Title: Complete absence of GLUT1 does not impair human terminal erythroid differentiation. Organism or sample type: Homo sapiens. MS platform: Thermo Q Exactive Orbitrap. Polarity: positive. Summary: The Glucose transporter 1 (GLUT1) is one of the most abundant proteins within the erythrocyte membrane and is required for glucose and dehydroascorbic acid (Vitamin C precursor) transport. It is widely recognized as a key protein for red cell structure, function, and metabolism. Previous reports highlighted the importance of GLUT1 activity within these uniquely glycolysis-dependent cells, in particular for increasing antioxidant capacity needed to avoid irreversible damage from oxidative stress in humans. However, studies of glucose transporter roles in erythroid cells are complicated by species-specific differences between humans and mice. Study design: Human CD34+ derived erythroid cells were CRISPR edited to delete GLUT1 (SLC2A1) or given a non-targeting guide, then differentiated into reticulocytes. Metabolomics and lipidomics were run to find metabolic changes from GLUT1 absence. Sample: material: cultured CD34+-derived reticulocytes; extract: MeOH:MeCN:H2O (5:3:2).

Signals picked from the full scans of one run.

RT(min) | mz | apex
2.13 | 281.051 | 1.6e6
2.13 | 298.081 | 1.3e6
2.13 | 299.079 | 9.0e5
2.13 | 277.180 | 8.0e5
2.13 | 224.063 | 6.5e5
2.13 | 322.077 | 6.4e5
2.13 | 221.117 | 4.2e5
2.13 | 282.050 | 3.0e5
2.13 | 337.074 | 3.6e5
2.15 | 284.294 | 5.3e5
2.16 | 195.101 | 4.7e5
2.17 | 182.009 | 3.2e5
2.22 | 243.135 | 6.4e5
2.23 | 395.363 | 5.1e5
2.23 | 267.172 | 4.0e5
2.23 | 312.326 | 5.9e5
2.23 | 448.362 | 3.8e5
2.23 | 409.292 | 3.3e5
2.23 | 453.318 | 3.3e5
2.25 | 371.101 | 3.2e6
2.25 | 297.082 | 2.4e6
2.25 | 389.111 | 2.2e6
2.25 | 223.063 | 2.2e6
2.25 | 411.093 | 1.8e6
2.25 | 149.045 | 9.5e5
2.25 | 190.071 | 6.9e5
2.25 | 298.081 | 4.5e5
2.25 | 281.051 | 3.9e5
2.25 | 167.055 | 3.5e5
2.25 | 434.169 | 3.3e5
2.25 | 299.079 | 3.3e5
2.25 | 355.069 | 3.1e5
2.29 | 301.141 | 9.1e5
2.29 | 149.023 | 6.3e5
2.29 | 279.159 | 3.4e5
2.32 | 85.040 | 1.2e6
2.32 | 338.341 | 9.2e5
2.32 | 81.045 | 6.8e5
2.32 | 83.061 | 5.8e5
2.32 | 100.064 | 5.4e5
2.32 | 99.056 | 4.4e5
2.32 | 140.082 | 4.4e5
2.32 | 72.069 | 3.4e5
2.36 | 284.294 | 5.9e5
2.42 | 463.130 | 2.0e6
2.42 | 485.112 | 1.6e6
2.42 | 223.063 | 1.4e6
2.42 | 297.082 | 1.3e6
2.42 | 371.101 | 1.0e6
2.42 | 445.119 | 9.4e5
2.42 | 508.188 | 7.8e5
2.42 | 480.156 | 7.1e5
2.42 | 149.045 | 6.0e5
2.42 | 190.071 | 4.0e5
2.42 | 546.352 | 3.6e5
2.43 | 524.370 | 1.3e6
2.46 | 679.416 | 8.9e5
2.46 | 674.461 | 5.6e5
2.51 | 429.318 | 3.3e5
2.54 | 349.282 | 4.6e5
2.54 | 327.300 | 4.2e5
2.58 | 768.552 | 3.4e5
2.67 | 443.334 | 3.2e5
2.68 | 355.281 | 2.9e5
2.69 | 371.101 | 9.2e5
2.69 | 554.175 | 9.1e5
2.69 | 559.130 | 4.8e5
2.69 | 582.206 | 4.2e5
2.77 | 782.567 | 9.2e5
2.83 | 740.521 | 3.3e5
2.89 | 123.079 | 4.7e5
2.89 | 82.053 | 3.6e5
2.92 | 110.020 | 3.5e5
2.93 | 85.077 | 4.5e5
2.97 | 123.079 | 4.0e5
2.97 | 82.053 | 3.4e5
3.11 | 536.165 | 2.1e6
3.11 | 628.194 | 3.8e5
3.16 | 369.351 | 4.3e5
3.16 | 804.550 | 3.0e5
3.19 | 85.040 | 9.4e5
3.19 | 81.045 | 6.0e5
3.19 | 100.064 | 3.9e5
3.31 | 256.263 | 3.1e5
3.32 | 85.077 | 6.8e5
3.32 | 140.082 | 4.2e5
3.32 | 179.093 | 3.7e5
3.45 | 85.040 | 1.5e6
3.45 | 72.069 | 3.7e5
3.45 | 81.045 | 1.2e6
3.45 | 99.056 | 5.6e5
3.56 | 123.079 | 3.7e5
3.59 | 413.266 | 4.5e5
3.69 | 367.335 | 6.1e5
3.70 | 80.949 | 3.5e5
3.71 | 74.097 | 6.9e5
3.72 | 144.982 | 1.8e6
3.72 | 247.166 | 1.8e6
3.72 | 124.087 | 1.6e6
3.72 | 102.128 | 7.6e5
3.72 | 90.977 | 7.4e5
3.72 | 226.951 | 6.1e5
3.72 | 158.964 | 3.4e5
3.72 | 113.071 | 3.2e5
3.73 | 145.170 | 1.3e6
3.73 | 230.140 | 8.2e5
3.73 | 173.201 | 3.1e5
3.73 | 100.113 | 1.1e6
3.74 | 118.086 | 7.8e5
3.76 | 131.534 | 4.7e6
3.76 | 94.046 | 4.0e6
3.76 | 132.531 | 1.8e6
3.76 | 123.040 | 9.4e5
3.76 | 151.035 | 6.9e5
3.76 | 226.012 | 6.4e5
3.76 | 132.035 | 5.4e5
3.76 | 94.546 | 5.1e5
3.76 | 95.044 | 5.0e5
3.76 | 94.547 | 4.1e5
3.76 | 132.041 | 3.6e5
3.76 | 228.007 | 3.4e5
3.76 | 332.917 | 3.2e5
3.76 | 293.885 | 3.1e5
3.76 | 334.911 | 2.9e5
3.76 | 139.988 | 3.4e7
3.76 | 184.985 | 7.7e6
3.76 | 207.017 | 6.3e6
3.76 | 165.991 | 5.9e6
3.76 | 156.991 | 3.4e6
3.76 | 181.014 | 2.8e6
3.76 | 143.959 | 2.6e6
3.76 | 143.981 | 1.8e6
3.76 | 73.533 | 1.8e6
3.76 | 124.965 | 1.5e6
3.76 | 125.986 | 1.3e6
3.76 | 223.988 | 1.2e6
3.76 | 100.957 | 1.0e6
3.76 | 125.972 | 8.2e5
3.76 | 167.013 | 7.9e5
3.76 | 142.984 | 5.6e5
3.76 | 140.985 | 5.4e5
3.76 | 758.568 | 5.0e5
3.76 | 215.983 | 4.8e5
3.76 | 289.889 | 4.4e5
3.76 | 145.980 | 4.3e5
3.76 | 188.978 | 4.1e5
3.76 | 478.329 | 4.0e5
3.76 | 400.764 | 3.8e5
3.76 | 703.574 | 3.7e5
3.76 | 181.988 | 3.6e5
3.76 | 330.915 | 3.6e5
3.76 | 127.968 | 3.6e5
3.76 | 185.983 | 3.5e5
3.76 | 291.890 | 3.5e5
3.76 | 169.984 | 3.5e5
3.76 | 74.531 | 3.2e5
3.76 | 211.010 | 3.1e5
3.76 | 162.994 | 3.0e5
3.76 | 166.988 | 2.9e5
3.77 | 111.020 | 6.6e7
3.77 | 112.018 | 2.6e7
3.77 | 90.507 | 2.5e7
3.77 | 91.505 | 9.8e6
3.77 | 99.513 | 8.0e6
3.77 | 81.521 | 3.9e6
3.77 | 113.017 | 3.5e6
3.77 | 100.510 | 2.9e6
3.77 | 98.962 | 2.9e6
3.77 | 111.519 | 2.6e6
3.77 | 112.520 | 2.1e6
3.77 | 109.522 | 1.9e6
3.77 | 126.968 | 1.7e6
3.77 | 69.995 | 1.6e6
3.77 | 92.504 | 1.4e6
3.77 | 140.996 | 1.4e6
3.77 | 91.006 | 8.8e5
3.77 | 112.518 | 8.4e5
3.77 | 70.992 | 7.6e5
3.77 | 138.980 | 7.5e5
3.77 | 82.538 | 7.0e5
3.77 | 126.960 | 5.9e5
3.77 | 100.014 | 5.3e5
3.77 | 83.997 | 4.8e5
3.77 | 178.949 | 4.4e5
3.77 | 92.005 | 4.2e5
3.77 | 113.519 | 3.7e5
3.77 | 93.504 | 3.6e5
3.77 | 79.997 | 3.3e5
3.77 | 112.517 | 3.3e5
3.77 | 111.522 | 5.5e6
3.77 | 102.034 | 4.4e6
3.77 | 130.522 | 9.7e5
3.77 | 122.547 | 3.9e5
3.77 | 102.536 | 3.3e5
3.78 | 174.957 | 2.5e6
3.78 | 140.951 | 2.0e6
3.78 | 149.988 | 1.8e6
3.78 | 91.009 | 1.7e6
3.78 | 496.339 | 1.5e6
3.78 | 182.962 | 6.4e5
3.78 | 297.146 | 6.4e5
3.78 | 195.993 | 6.2e5
3.78 | 124.956 | 5.3e5
3.78 | 110.009 | 5.1e5
3.78 | 125.964 | 4.5e5
3.78 | 101.509 | 4.2e5
3.78 | 100.012 | 3.4e5
3.78 | 217.979 | 3.0e5
3.78 | 343.285 | 2.9e5
3.79 | 90.009 | 1.3e6
3.79 | 133.930 | 1.2e6
3.79 | 79.000 | 8.6e5
3.79 | 128.963 | 7.3e5
3.79 | 92.007 | 6.5e5
3.79 | 296.146 | 4.4e5
3.79 | 135.925 | 3.5e5
3.79 | 122.964 | 1.8e6
3.79 | 117.960 | 1.7e6
3.80 | 115.964 | 4.4e6
3.80 | 163.990 | 4.3e6
3.80 | 110.522 | 3.5e6
3.80 | 205.017 | 1.6e6
3.80 | 108.023 | 8.8e5
3.80 | 116.524 | 3.4e5
3.82 | 83.061 | 1.8e6
3.84 | 201.975 | 8.0e5
3.85 | 199.975 | 6.9e5
3.85 | 203.971 | 2.9e5
3.85 | 282.910 | 3.0e6
3.85 | 241.883 | 2.7e6
3.85 | 165.983 | 7.3e5
3.85 | 213.983 | 7.0e5
3.85 | 242.883 | 3.5e5
3.85 | 243.884 | 3.5e5
3.85 | 280.915 | 3.2e5
3.85 | 239.889 | 3.2e5
3.85 | 158.949 | 3.1e5
3.86 | 110.522 | 5.4e6
3.87 | 173.960 | 2.9e5
3.87 | 112.967 | 5.4e5
3.87 | 170.961 | 4.2e5
3.88 | 131.930 | 4.1e6
3.90 | 122.964 | 1.2e6
3.91 | 87.005 | 1.2e6
3.92 | 91.009 | 5.2e5
3.92 | 125.986 | 4.4e5
3.92 | 78.500 | 3.0e5
3.92 | 69.994 | 5.3e5
3.92 | 129.934 | 3.2e5
3.93 | 110.020 | 1.1e8
3.93 | 182.985 | 2.5e7
3.93 | 110.522 | 9.5e6
3.93 | 172.956 | 6.4e6
3.93 | 328.915 | 3.3e6
3.93 | 155.993 | 2.6e6
3.93 | 174.953 | 2.1e6
3.93 | 180.990 | 1.6e6
3.93 | 277.860 | 1.4e6
3.93 | 318.886 | 1.3e6
3.93 | 122.964 | 1.1e6
3.93 | 196.017 | 8.8e5
3.93 | 109.524 | 6.0e5
3.93 | 200.995 | 5.9e5
3.93 | 155.987 | 4.5e5
3.93 | 130.522 | 4.5e5
3.93 | 320.883 | 4.4e5
3.93 | 326.920 | 4.3e5
3.93 | 279.856 | 3.9e5
3.93 | 139.998 | 3.7e5
3.93 | 183.985 | 3.7e5
3.93 | 150.996 | 3.1e5
3.94 | 109.023 | 7.2e6
3.94 | 110.519 | 1.4e6
3.94 | 149.940 | 5.3e5
3.94 | 147.970 | 3.3e5
3.94 | 112.956 | 3.1e5
3.94 | 72.938 | 3.1e6
3.94 | 112.967 | 8.7e5
3.94 | 126.968 | 5.7e5
3.94 | 69.496 | 4.7e5
3.95 | 89.507 | 1.2e8
3.95 | 113.964 | 1.1e8
3.95 | 154.990 | 6.4e7
3.95 | 98.512 | 2.8e7
3.95 | 68.994 | 1.2e7
3.95 | 138.995 | 9.3e6
3.95 | 88.510 | 7.7e6
3.95 | 90.009 | 7.7e6
3.95 | 111.969 | 6.7e6
3.95 | 97.969 | 5.7e6
3.95 | 152.995 | 4.2e6
3.95 | 144.982 | 2.8e6
3.95 | 114.964 | 2.6e6
3.95 | 137.987 | 2.5e6
3.95 | 128.951 | 2.4e6
3.95 | 97.515 | 1.9e6
3.95 | 82.997 | 1.6e6
3.95 | 90.006 | 1.4e6
3.95 | 96.961 | 1.1e6
3.95 | 143.959 | 1.0e6
3.95 | 142.962 | 1.0e6
3.95 | 169.977 | 8.1e5
3.95 | 142.959 | 7.6e5
3.95 | 67.997 | 7.4e5
3.95 | 91.009 | 6.7e5
3.95 | 69.995 | 6.3e5
3.95 | 79.000 | 6.2e5
3.95 | 137.000 | 5.1e5
3.95 | 96.515 | 4.7e5
3.95 | 114.972 | 3.7e5
3.95 | 95.974 | 2.9e5
3.95 | 287.888 | 8.8e6
3.95 | 246.862 | 3.3e6
3.95 | 89.011 | 5.7e5
3.95 | 318.792 | 5.4e5
3.95 | 359.818 | 3.3e5
3.95 | 305.899 | 2.9e5
3.96 | 244.867 | 4.5e5
3.97 | 140.082 | 1.2e6
3.97 | 77.002 | 4.7e5
3.97 | 79.000 | 4.4e5
3.97 | 179.093 | 3.8e5
3.98 | 99.011 | 3.3e5
3.99 | 99.014 | 1.9e6
3.99 | 69.495 | 3.2e5
3.99 | 141.958 | 3.3e7
3.99 | 110.522 | 7.8e6
3.99 | 90.008 | 2.9e6
3.99 | 159.969 | 2.5e6
3.99 | 139.963 | 2.2e6
3.99 | 183.988 | 1.1e6
3.99 | 285.893 | 1.1e6
3.99 | 264.872 | 8.7e5
3.99 | 154.967 | 7.6e5
3.99 | 99.013 | 5.7e5
3.99 | 259.894 | 4.9e5
4.00 | 122.964 | 6.4e5
4.00 | 100.932 | 5.1e5
4.00 | 126.968 | 5.1e5
4.00 | 78.000 | 8.5e6
4.00 | 115.964 | 4.4e6
4.00 | 131.974 | 3.3e6
4.00 | 82.997 | 1.2e6
4.00 | 108.962 | 8.2e5
4.00 | 167.998 | 6.4e5
4.00 | 91.009 | 6.0e5
4.00 | 114.972 | 5.0e5
4.00 | 110.009 | 3.9e5
4.00 | 114.961 | 3.8e5
4.00 | 286.891 | 3.2e5
4.01 | 110.522 | 6.3e6
4.01 | 92.007 | 3.0e5
4.01 | 127.972 | 2.9e5
4.02 | 112.967 | 1.2e6
4.02 | 146.980 | 1.0e6
4.02 | 153.993 | 4.2e5
4.02 | 87.510 | 3.6e5
4.02 | 119.014 | 3.2e5
4.02 | 155.974 | 3.2e5
4.03 | 126.972 | 2.4e6
4.03 | 116.972 | 1.0e6
4.03 | 81.521 | 7.6e5
4.03 | 140.962 | 5.3e5
4.03 | 125.986 | 3.8e5
4.03 | 152.477 | 2.9e5
4.03 | 138.480 | 3.7e5
4.03 | 121.966 | 3.3e5
4.04 | 141.113 | 2.7e6
4.04 | 87.005 | 2.4e6
4.04 | 178.991 | 4.9e5
4.05 | 89.009 | 1.5e6
4.05 | 125.964 | 7.8e5
4.05 | 122.964 | 4.4e5
4.05 | 98.014 | 4.3e5
4.05 | 103.956 | 3.6e5
4.06 | 137.964 | 2.9e5
4.06 | 108.962 | 6.6e5
4.06 | 193.930 | 4.2e5
4.07 | 110.522 | 3.3e6
4.13 | 186.956 | 5.0e5
4.15 | 130.966 | 6.7e5
4.17 | 158.961 | 1.9e6
4.49 | 118.087 | 1.3e6
4.54 | 87.081 | 8.6e5
4.78 | 140.082 | 4.1e5
